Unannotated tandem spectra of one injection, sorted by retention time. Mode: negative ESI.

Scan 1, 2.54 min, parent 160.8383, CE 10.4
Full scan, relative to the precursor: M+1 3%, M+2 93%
strong (>30%): 160.838
medium (5-30%): 147.029
weak (<5%): 118.898

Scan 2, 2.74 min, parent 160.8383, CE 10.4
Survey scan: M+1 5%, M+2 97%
strong (>30%): 116.917 118.027 143.842 160.839
medium (5-30%): 142.979

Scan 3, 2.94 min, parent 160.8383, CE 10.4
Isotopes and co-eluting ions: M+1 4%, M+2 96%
strong (>30%): 160.838
medium (5-30%): 108.023 127.858

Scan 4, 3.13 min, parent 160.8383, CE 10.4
strong (>30%): 160.838
medium (5-30%): 114.033 145.883

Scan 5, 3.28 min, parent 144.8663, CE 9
strong (>30%): 144.866
medium (5-30%): 104.957 119.035

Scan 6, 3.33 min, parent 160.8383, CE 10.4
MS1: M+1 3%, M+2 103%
strong (>30%): 160.839
medium (5-30%): 116.966 138.018

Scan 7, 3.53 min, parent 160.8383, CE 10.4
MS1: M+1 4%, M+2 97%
strong (>30%): 118.029 160.838
medium (5-30%): 118.986 123.001 142.984

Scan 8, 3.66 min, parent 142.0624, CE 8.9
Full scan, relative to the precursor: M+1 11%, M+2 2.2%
strong (>30%): 142.061
medium (5-30%): 116.035 128.898

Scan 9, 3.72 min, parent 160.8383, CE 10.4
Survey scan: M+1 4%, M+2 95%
strong (>30%): 160.838
medium (5-30%): 118.023 119.892 120.925

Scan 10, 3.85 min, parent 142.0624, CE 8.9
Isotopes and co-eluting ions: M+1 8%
strong (>30%): 116.047 142.061
medium (5-30%): 111.897
weak (<5%): 102.029 116.072

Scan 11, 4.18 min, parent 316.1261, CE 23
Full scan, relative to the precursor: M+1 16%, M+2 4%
strong (>30%): 107.994 178.080
medium (5-30%): 108.999 121.990 124.970 134.026 170.986 177.071 201.832 202.822 206.112 244.036 288.091 316.123
weak (<5%): 117.968 228.985 243.829 244.831

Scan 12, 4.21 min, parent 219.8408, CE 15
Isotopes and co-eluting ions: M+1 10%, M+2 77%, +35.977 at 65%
strong (>30%): 141.861 166.863 201.832 203.828
medium (5-30%): 139.960 141.839 147.887 154.989 166.842 168.870 177.842 184.873 185.839 185.870 186.830 201.812 202.831 202.971

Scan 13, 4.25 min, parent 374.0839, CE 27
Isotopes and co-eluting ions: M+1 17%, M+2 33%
strong (>30%): 107.995 288.097 316.125
medium (5-30%): 109.004 118.993 178.082 182.981 200.996 206.114 223.127 289.098 316.065 317.125
weak (<5%): 180.020 284.971 290.986 304.923 306.978

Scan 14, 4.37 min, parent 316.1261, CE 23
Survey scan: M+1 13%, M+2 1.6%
strong (>30%): 107.995 178.082
medium (5-30%): 105.969 108.999 152.991 177.076 206.104 209.123 244.003 258.027 288.096 289.091 316.129
weak (<5%): 149.045 179.074 201.995 229.022 290.096

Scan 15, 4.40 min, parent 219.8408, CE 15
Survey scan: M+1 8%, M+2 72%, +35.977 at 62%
strong (>30%): 141.865 166.861 184.875 185.870 201.830 203.805 203.829
medium (5-30%): 136.929 143.850 168.866 177.823 177.841 183.878 184.948 185.848 202.831 205.824 219.840

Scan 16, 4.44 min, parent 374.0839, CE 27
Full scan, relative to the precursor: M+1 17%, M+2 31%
strong (>30%): 107.993 109.002 288.096 316.126
medium (5-30%): 136.010 136.040 142.023 176.095 177.059 177.074 178.083 206.113 210.960 229.023 288.057 290.981 292.974 317.128

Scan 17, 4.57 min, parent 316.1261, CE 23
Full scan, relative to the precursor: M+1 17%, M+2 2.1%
strong (>30%): 107.993 178.084 229.023 288.098 316.126
medium (5-30%): 109.006 130.868 179.083 196.984 198.984 201.076 204.975 232.981 259.145 262.051 263.796 276.934 278.006

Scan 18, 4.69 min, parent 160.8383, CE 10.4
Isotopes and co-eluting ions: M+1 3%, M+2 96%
strong (>30%): 160.839
medium (5-30%): 116.903 118.024 142.964 142.986

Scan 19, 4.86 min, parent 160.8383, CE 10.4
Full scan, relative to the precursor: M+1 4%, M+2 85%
strong (>30%): 116.925 118.030 118.912 143.863 160.836
medium (5-30%): 107.009

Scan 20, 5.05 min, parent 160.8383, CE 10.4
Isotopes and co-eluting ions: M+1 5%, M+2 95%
strong (>30%): 114.905 160.837
medium (5-30%): 116.925 118.025 120.933 122.980 143.833

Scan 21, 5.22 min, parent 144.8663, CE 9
strong (>30%): 127.002 144.867
medium (5-30%): 102.035 102.984

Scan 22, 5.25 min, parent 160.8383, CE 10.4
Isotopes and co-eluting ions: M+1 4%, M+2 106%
strong (>30%): 116.906 116.924 118.028 160.837
medium (5-30%): 120.933 145.885

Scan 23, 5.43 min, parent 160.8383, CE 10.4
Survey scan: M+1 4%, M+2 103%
strong (>30%): 160.838
medium (5-30%): 116.918 118.023 133.024 136.004
weak (<5%): 136.022

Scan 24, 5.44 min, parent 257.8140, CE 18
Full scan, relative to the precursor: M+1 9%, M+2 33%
strong (>30%): 201.828 203.801 203.828 221.837
medium (5-30%): 113.017 144.846 148.862 166.862 168.857 183.864 184.874 202.818 204.826 205.820 219.834 222.838 223.836 238.987

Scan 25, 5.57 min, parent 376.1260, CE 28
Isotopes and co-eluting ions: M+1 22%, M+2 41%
strong (>30%): 310.102 325.125
medium (5-30%): 140.993 252.037 267.061 268.070 311.109 326.128 327.132 340.120 340.150
weak (<5%): 167.007 224.039 268.049 282.106 290.982 311.045 341.151

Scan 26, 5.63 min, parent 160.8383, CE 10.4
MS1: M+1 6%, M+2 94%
strong (>30%): 118.019 160.837
medium (5-30%): 103.016 116.926 118.987 142.887 142.979

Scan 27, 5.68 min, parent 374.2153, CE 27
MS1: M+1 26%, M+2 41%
strong (>30%): 310.101 325.126
medium (5-30%): 224.040 252.038 267.057 268.066 311.107 326.123 340.147 341.155
weak (<5%): 130.985 210.983 226.983 238.982 239.067 282.109 309.931 312.107

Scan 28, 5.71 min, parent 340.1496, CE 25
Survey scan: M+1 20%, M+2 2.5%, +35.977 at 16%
strong (>30%): 224.044 252.038 310.102 325.123
medium (5-30%): 209.053 224.003 225.046 239.052 264.985 267.064 282.061 282.107 300.968 311.071 311.107 312.106 326.128 340.149

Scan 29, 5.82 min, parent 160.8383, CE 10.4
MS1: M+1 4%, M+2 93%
strong (>30%): 116.925 142.924 160.836
medium (5-30%): 118.025 118.921 130.960 140.995

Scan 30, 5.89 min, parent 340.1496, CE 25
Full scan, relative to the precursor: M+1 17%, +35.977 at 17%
strong (>30%): 310.104 311.108 325.126
medium (5-30%): 166.984 216.987 224.042 252.036 254.047 267.058 268.067 279.989 282.071 282.105 302.982 310.053 320.988 326.120 326.148

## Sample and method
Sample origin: Homo sapiens
Acquired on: Agilent 6550 QTOF
Preparation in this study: Chloroform-methanol (2:1) extraction split into aqueous and organic fractions, reconstituted in methanol-water with reserpine internal standard; HILIC and RPLC on Agilent 6550 Q-TOF, positive and negative ionization.
Clinical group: unexplained infertility
Material: follicular fluid
Method: RPLC negative mode
Sample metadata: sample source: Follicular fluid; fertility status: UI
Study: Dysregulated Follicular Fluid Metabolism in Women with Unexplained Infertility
